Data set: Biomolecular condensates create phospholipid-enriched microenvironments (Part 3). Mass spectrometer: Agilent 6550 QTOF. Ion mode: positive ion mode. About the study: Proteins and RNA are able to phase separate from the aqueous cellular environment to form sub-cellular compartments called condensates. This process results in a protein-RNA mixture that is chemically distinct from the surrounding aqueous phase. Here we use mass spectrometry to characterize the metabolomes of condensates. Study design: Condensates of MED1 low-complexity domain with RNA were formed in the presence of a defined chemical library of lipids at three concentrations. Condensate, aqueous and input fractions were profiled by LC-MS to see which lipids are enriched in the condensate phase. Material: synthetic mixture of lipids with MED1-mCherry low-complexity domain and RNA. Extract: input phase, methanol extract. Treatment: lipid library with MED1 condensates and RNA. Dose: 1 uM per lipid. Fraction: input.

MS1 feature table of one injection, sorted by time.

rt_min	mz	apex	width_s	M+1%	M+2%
2.51	298.274	1.3e4	9	-	-
2.51	256.203	1.2e4	9	-	-
2.51	275.238	1.1e4	4	-	-
2.51	44.048	1.1e4	4	-	-
2.51	300.288	9.8e3	4	-	-
2.51	248.166	9.2e3	6	-	-
2.51	326.306	8.3e3	4	-	-
2.51	196.081	7.6e3	6	-	-
2.51	902.394	5.5e3	4	-	-
2.51	676.469	5.3e3	4	-	-
2.52	233.191	3.8e4	4	-	-
2.52	250.216	3.5e4	7	-	-
2.52	196.046	3.3e4	6	-	-
2.52	242.249	3.2e4	4	-	-
2.52	194.155	3.2e4	10	-	-
2.52	222.186	2.9e4	7	-	-
2.52	358.368	2.1e4	4	-	-
2.52	260.199	1.7e4	4	-	-
2.52	232.205	1.7e4	8	-	-
2.52	252.237	1.6e4	10	-	-
2.52	254.248	1.5e4	4	-	-
2.52	270.243	1.4e4	4	-	-
2.52	372.346	1.2e4	5	-	-
2.52	689.525	8.5e3	18	-	-
2.52	286.273	8.1e3	5	-	-
2.52	344.317	7.9e3	4	-	-
2.52	296.259	7.4e3	5	-	-
2.54	263.235	2.2e4	4	-	-
2.54	272.256	2.1e4	4	-	-
2.54	788.608	1.5e4	30	52	-
2.54	218.190	1.3e4	7	-	-
2.54	218.110	1.0e4	4	-	-
2.54	530.224	6.9e3	5	-	-
2.54	186.077	6.3e3	11	-	-
2.56	230.248	3.5e4	4	-	-
2.56	231.185	3.2e4	4	-	-
2.56	166.122	2.7e4	9	-	-
2.56	222.148	2.5e4	4	-	-
2.56	214.215	2.3e4	4	-	-
2.56	263.213	2.2e4	7	-	-
2.56	180.138	2.1e4	6	-	-
2.56	226.216	1.8e4	4	-	-
2.56	835.619	1.2e4	19	-	-
2.57	248.201	3.8e4	9	-	-
2.57	200.201	3.7e4	4	-	-
2.57	237.192	2.1e4	5	-	-
2.57	232.155	1.8e4	4	-	-
2.59	236.164	4.0e4	7	-	-
2.59	234.186	3.2e4	9	-	-
2.61	213.195	4.0e4	4	-	-
2.61	500.039	3.9e4	6	-	-
2.61	258.149	3.6e4	5	-	-
2.61	152.107	2.8e4	7	-	-
2.61	253.189	2.5e4	7	-	-
2.62	199.179	3.8e4	4	-	-
2.62	246.242	3.3e4	3	-	-
2.64	321.093	3.3e4	5	-	-
2.64	215.102	3.2e4	5	-	-
2.64	150.127	3.2e4	9	-	-
2.64	151.097	3.1e4	24	-	-
2.64	214.143	3.0e4	5	-	-
2.64	323.107	1.9e4	7	-	-
2.64	206.153	1.8e4	8	-	-
2.66	169.096	4.0e4	5	-	-
2.66	449.148	4.0e4	10	-	-
2.66	179.019	3.5e4	6	-	-
2.66	162.076	2.9e4	27	-	-
2.66	283.060	2.2e4	5	-	-
2.66	234.147	1.8e4	11	-	-
2.66	172.096	1.7e4	8	-	-
2.66	196.046	1.5e4	6	-	-
2.66	184.132	1.5e4	6	-	-
2.66	920.688	1.3e4	7	-	-
2.66	949.722	7.4e3	6	-	-
2.66	243.123	7.2e3	6	-	-
2.66	309.278	7.1e3	6	-	-
2.66	922.010	6.9e3	6	-	-
2.67	449.089	4.1e4	5	-	-
2.67	561.090	1.7e4	4	-	-
2.67	523.161	6.3e3	4	-	-
2.69	136.112	4.2e4	8	-	-
2.69	364.055	1.5e4	5	-	-
2.69	166.103	9.3e3	6	-	-
2.69	363.362	8.4e3	7	-	-
2.69	376.260	7.5e3	6	-	-
2.69	256.152	6.3e3	6	-	-
2.69	603.534	6.3e3	5	-	-
2.69	577.520	6.1e3	5	-	-
2.69	305.270	6.1e3	5	-	-
2.69	427.380	5.8e3	5	-	-
2.71	149.009	4.1e4	7	-	-
2.71	168.999	3.5e4	8	-	-
2.71	115.122	2.5e4	6	-	-
2.71	569.097	1.6e4	7	-	-
2.71	168.136	1.1e4	6	-	-
2.71	141.065	1.1e4	5	-	-
2.71	176.057	1.1e4	5	-	-
2.71	507.147	1.0e4	7	-	-
2.71	276.149	1.0e4	4	-	-
2.71	229.144	9.4e3	6	-	-
2.71	255.125	8.9e3	7	-	-
2.71	95.085	8.7e3	5	-	-
2.71	109.101	8.2e3	7	-	-
2.71	446.072	7.6e3	5	-	-
2.71	748.566	7.4e3	6	-	-
2.71	224.165	7.1e3	5	-	-
2.71	241.149	6.7e3	5	-	-
2.71	302.230	6.3e3	5	-	-
2.72	111.091	4.1e4	4	-	-
2.72	184.047	3.6e4	6	-	-
2.72	276.196	3.3e4	6	-	-
2.72	502.192	3.1e4	12	27	-
2.72	351.226	2.8e4	15	-	-
2.72	308.186	2.3e4	7	-	-
2.72	313.273	2.1e4	10	-	-
2.72	341.305	1.8e4	5	-	-
2.72	543.145	1.7e4	7	-	-
2.72	530.223	1.6e4	7	-	-
2.72	311.294	1.4e4	8	-	-
2.72	365.132	1.3e4	4	-	-
2.72	122.082	1.3e4	8	-	-
2.72	355.320	1.2e4	5	-	-
2.72	190.107	1.2e4	8	-	-
2.72	314.272	1.1e4	7	-	-
2.72	279.229	9.9e3	5	-	-
2.72	220.140	9.5e3	4	-	-
2.72	223.168	9.5e3	7	-	-
2.72	551.504	8.8e3	6	-	-
2.72	354.285	8.5e3	7	-	-
2.72	488.176	8.4e3	5	-	-
2.72	111.054	8.2e3	5	-	-
2.72	906.678	7.8e3	5	-	-
2.72	183.102	7.6e3	5	-	-
2.72	328.286	7.4e3	6	-	-
2.72	370.333	7.2e3	5	-	-
2.72	243.195	7.1e3	5	-	-
2.72	399.346	6.5e3	5	-	-
2.72	64.014	6.2e3	6	-	-
2.72	583.414	5.7e3	5	-	-
2.74	143.118	4.2e4	4	-	-
2.74	284.295	1.6e4	8	-	-
2.74	299.258	1.6e4	9	-	-
2.74	178.123	1.4e4	4	-	-
2.74	313.232	1.3e4	8	-	-
2.74	339.288	1.0e4	7	-	-
2.74	173.089	9.6e3	6	-	-
2.74	282.279	9.3e3	7	-	-
2.75	122.096	3.6e4	14	-	-
2.75	329.095	1.6e4	8	-	-
2.75	283.263	1.6e4	8	-	-
2.75	327.289	1.4e4	8	-	-
2.75	794.635	1.4e4	8	-	-
2.75	341.197	1.4e4	8	-	-
2.75	309.173	1.3e4	5	-	-
2.75	393.286	1.3e4	8	-	-
2.77	219.138	3.5e4	19	-	-
2.77	240.147	1.8e4	9	-	-
2.77	252.109	1.8e4	5	-	-
2.79	164.092	4.1e4	11	-	-
2.79	391.284	2.0e4	15	-	-
2.79	279.203	1.9e4	6	-	-
2.79	663.456	1.9e4	23	-	-
2.80	860.667	3.8e4	19	50	-
2.82	992.745	2.7e4	16	-	-
2.82	203.105	2.5e4	8	-	-
2.84	131.082	3.8e4	7	-	-
2.84	247.093	3.2e4	9	-	-
2.84	129.066	2.9e4	5	-	-
2.85	255.194	2.7e4	15	-	-
2.85	307.300	2.6e4	14	-	-
2.85	126.056	2.1e4	10	-	-
2.85	732.547	1.9e4	14	-	-
2.87	237.221	3.2e4	8	-	-
2.87	291.265	2.6e4	9	-	-
2.87	269.247	2.6e4	15	-	-
2.87	227.200	2.5e4	10	-	-
2.87	213.150	2.4e4	14	-	-
2.89	832.636	2.3e4	17	-	-
2.92	818.622	2.9e4	21	-	-
2.92	338.352	2.8e4	16	-	-
2.92	285.251	1.7e4	6	-	-
2.94	353.240	3.2e4	46	-	-
2.94	291.275	2.8e4	25	-	-
2.94	335.341	2.4e4	11	-	-
2.94	283.237	2.1e4	13	-	-
2.94	297.289	1.7e4	8	-	-
2.94	279.206	1.7e4	5	-	-
2.95	241.227	2.8e4	24	-	-
2.95	209.166	2.7e4	27	-	-
2.95	241.191	2.7e4	21	-	-
2.95	213.160	2.5e4	16	-	-
2.95	279.172	2.1e4	16	-	-
2.97	213.196	2.4e4	24	-	-
2.97	165.066	2.4e4	11	-	-
2.97	222.129	2.3e4	8	-	-
2.99	122.106	1.9e4	20	-	-
3.00	208.129	2.5e4	11	-	-
3.00	227.175	2.4e4	18	-	-
3.02	204.099	3.5e4	17	-	-
3.02	878.644	1.6e4	8	-	-
3.07	764.139	1.8e4	15	-	-
3.17	235.189	2.7e4	30	-	-
3.17	177.098	2.4e4	20	-	-
3.17	208.181	2.0e4	26	-	-
3.17	307.213	1.9e4	23	-	-
3.22	876.663	2.4e4	14	-	-
3.27	862.648	2.0e4	12	-	-
3.27	236.107	1.8e4	21	-	-
3.32	220.180	4.0e4	30	-	-
3.32	296.116	3.6e4	30	-	-
3.32	133.094	2.4e4	8	-	-
3.32	177.120	1.9e4	6	-	-
3.35	835.619	2.2e4	22	-	-
3.35	232.124	2.0e4	4	-	-
3.35	241.184	1.9e4	12	-	-
3.47	149.024	2.2e4	22	-	-
3.47	291.267	1.8e4	8	-	-
3.48	901.238	2.2e4	60	-	-
3.48	209.158	2.2e4	20	-	-
3.48	208.173	1.9e4	11	-	-
3.53	89.073	2.6e4	139	-	-
3.55	209.118	3.4e4	357	-	-
3.58	291.263	1.9e4	7	-	-
3.60	122.096	2.0e4	30	-	-
3.62	266.212	2.8e4	97	-	-
3.62	190.091	2.8e4	130	-	-
3.63	920.688	2.5e4	16	-	-
3.68	177.088	1.9e4	10	-	-
3.85	127.015	2.5e4	8	-	-
3.86	328.234	3.0e4	15	-	-
3.96	878.642	3.3e4	50	-	-
4.03	271.061	2.7e4	14	-	-
4.03	117.048	2.2e4	10	-	-
4.14	177.088	2.2e4	35	-	-
4.14	415.212	2.1e4	22	-	-
4.14	901.237	2.0e4	25	-	-
4.16	292.191	2.1e4	31	-	-
4.18	964.715	2.2e4	15	-	-
4.19	236.096	2.1e4	102	-	-
4.23	351.227	2.2e4	31	-	-
4.23	353.233	1.9e4	8	-	-
4.26	296.106	4.0e4	264	-	-
4.26	209.157	2.2e4	28	-	-
4.26	774.590	2.0e4	18	-	-
4.28	194.103	3.0e4	12	-	-
4.28	208.119	2.3e4	7	-	-
4.29	235.180	2.8e4	105	-	-
4.36	922.667	2.1e4	25	-	-
4.53	277.140	2.8e4	13	-	-
4.53	1037.775	2.1e4	15	-	-
4.59	527.404	1.8e4	7	-	-
4.64	1036.772	3.6e4	37	-	-
4.76	122.096	1.8e4	15	-	-
4.92	292.191	2.1e4	36	-	-
4.99	209.156	1.9e4	16	-	-
5.02	295.197	3.0e4	220	-	-
5.10	126.066	3.3e4	14	-	-
5.19	198.113	2.0e4	8	-	-
5.19	966.694	2.0e4	13	-	-
5.25	368.255	1.7e4	11	-	-
5.27	549.919	2.2e4	14	-	-
5.32	549.417	3.5e4	26	-	-
5.35	393.210	2.2e4	12	-	-
5.42	236.096	1.7e4	8	-	-
5.45	535.402	1.7e4	6	-	-
5.48	1052.766	2.2e4	11	-	-
5.70	190.091	2.0e4	17	-	-
5.83	277.140	2.0e4	5	-	-
5.91	557.415	3.8e4	12	57	-
5.91	1096.793	2.9e4	9	-	-
5.96	415.254	2.3e4	9	-	-
6.13	190.091	1.9e4	13	-	-
6.29	1140.819	2.3e4	6	-	-
6.38	139.050	4.0e4	20	-	-
6.41	210.080	4.1e4	8	-	-
6.41	268.133	3.7e4	7	-	-
6.51	1212.876	3.8e4	12	69	-
6.56	558.405	2.0e4	9	-	-
6.59	317.056	2.0e4	16	-	-
6.64	901.237	1.9e4	15	-	-
6.82	1256.902	2.7e4	10	70	-
6.84	764.136	3.1e4	16	-	-
6.84	312.191	1.8e4	9	-	-
6.86	580.417	1.9e4	8	-	-
6.89	141.066	2.6e4	10	-	-
7.06	249.108	3.5e4	49	-	-
7.09	173.092	2.6e4	138	-	-
7.22	602.430	1.9e4	5	-	-
7.32	331.259	2.3e4	9	-	-
7.49	166.087	4.0e4	10	-	-
7.50	624.444	1.5e4	7	-	-
7.60	190.090	1.8e4	49	-	-
7.62	182.081	2.7e4	8	-	-
7.65	238.153	1.9e4	17	-	-
7.67	226.190	1.3e4	22	-	-
7.73	89.070	1.5e4	93	-	-
7.78	331.054	2.2e4	64	-	-
7.78	646.457	1.4e4	11	-	-
7.80	169.061	1.1e4	9	-	-
7.85	943.225	1.5e4	40	-	-
7.85	923.224	9.6e3	8	-	-
7.87	259.131	2.5e4	11	-	-
7.87	272.080	1.8e4	9	-	-
7.88	629.153	3.4e4	66	-	-
7.88	176.093	2.5e4	10	-	-
7.88	253.135	1.2e4	8	-	-
7.88	371.289	1.0e4	9	-	-
7.90	275.111	1.7e4	8	-	-
7.93	150.059	1.1e4	4	-	-
7.95	86.096	1.6e4	8	-	-
7.95	442.282	1.4e4	6	-	-
7.95	456.297	1.1e4	4	-	-
7.96	424.270	2.8e4	10	-	-
7.96	307.201	1.4e4	88	-	-
7.98	127.073	3.7e4	13	-	-
7.98	210.115	9.5e3	9	-	-
8.00	329.248	1.1e4	14	-	-
8.00	383.131	1.0e4	5	-	-
8.02	245.125	1.3e4	15	-	-
8.02	385.311	1.1e4	10	-	-
8.03	558.100	1.5e4	24	-	-
8.03	372.078	1.0e4	16	-	-
8.05	711.506	3.6e4	12	72	-
8.05	285.213	1.3e4	22	-	-
8.05	239.157	1.3e4	22	-	-
8.05	226.185	1.2e4	9	-	-
8.08	130.050	3.0e4	18	-	-
8.08	559.094	1.8e4	26	-	-
8.08	236.166	1.3e4	102	-	-
8.10	144.066	1.2e4	14	-	-
8.13	102.055	2.7e4	18	-	-
8.13	230.064	2.5e4	22	-	-
8.13	343.258	1.4e4	25	-	-
8.13	425.289	1.3e4	35	-	-
8.13	393.058	1.1e4	29	-	-
8.16	192.123	2.4e4	11	-	-
8.16	86.096	1.5e4	8	-	-
8.18	442.282	1.3e4	6	-	-
8.18	346.010	1.2e4	74	-	-
8.18	456.296	9.4e3	5	-	-
8.20	354.285	8.7e3	68	-	-
8.21	313.239	1.4e4	8	-	-
8.26	329.248	1.2e4	9	-	-
8.26	264.196	9.4e3	34	-	-
8.28	240.232	1.8e4	9	-	-
8.28	168.102	9.8e3	71	-	-
8.28	230.176	7.7e3	66	-	-
8.30	385.311	1.3e4	10	-	-
8.30	287.226	8.6e3	15	-	-
8.30	252.125	7.4e3	42	-	-
8.30	722.510	6.8e3	8	-	-
8.31	332.185	1.7e4	24	-	-
8.31	337.063	1.2e4	46	-	-
8.31	401.347	8.7e3	6	-	-
8.33	347.183	3.2e4	28	-	-
8.33	314.183	1.5e4	10	-	-
8.33	415.213	1.1e4	74	-	-
8.33	297.241	1.0e4	85	-	-
8.33	142.061	9.4e3	7	-	-
8.33	267.124	9.2e3	69	-	-
8.35	177.087	3.7e4	35	-	-
8.35	263.235	2.5e4	118	-	-
8.35	733.520	2.2e4	12	78	-
8.35	319.138	1.9e4	9	-	-
8.35	64.015	8.3e3	8	-	-
8.36	333.168	3.6e4	23	23	-
8.36	246.172	6.9e3	8	-	-
8.38	313.238	1.6e4	6	-	-
8.38	271.198	1.1e4	33	-	-
8.38	153.064	9.3e3	14	-	-
8.40	214.033	2.0e4	7	-	-
8.40	200.053	9.6e3	15	-	-
8.40	307.150	8.5e3	11	-	-
8.41	192.050	3.8e4	10	-	-
8.41	391.019	2.6e4	33	-	-
8.41	229.144	7.6e3	64	-	-
8.43	124.086	4.1e4	87	-	-
8.43	309.206	1.1e4	78	-	-
8.45	308.280	8.3e3	53	-	-
8.46	769.549	3.5e4	13	79	-
8.46	249.109	3.1e4	22	-	-
8.46	275.112	8.3e3	17	-	-
8.46	169.089	7.0e3	58	-	-
8.48	295.203	3.6e4	114	-	-
8.48	734.569	1.8e4	13	47	-
8.48	254.175	9.1e3	66	-	-
8.49	209.155	2.5e4	120	-	-
8.49	208.124	1.7e4	7	-	-
8.49	283.264	1.1e4	88	-	-
8.49	328.215	8.4e3	61	-	-
8.49	329.270	7.8e3	13	-	-
8.51	420.332	1.8e4	125	-	-
8.53	277.181	3.6e4	133	-	-
8.53	192.123	3.5e4	9	-	-
8.53	149.060	1.3e4	87	-	-
8.53	232.154	8.4e3	65	-	-
8.53	212.171	7.9e3	47	-	-
8.53	183.102	7.0e3	48	-	-
8.54	774.590	2.6e4	58	34	-
8.54	227.200	1.9e4	115	-	-
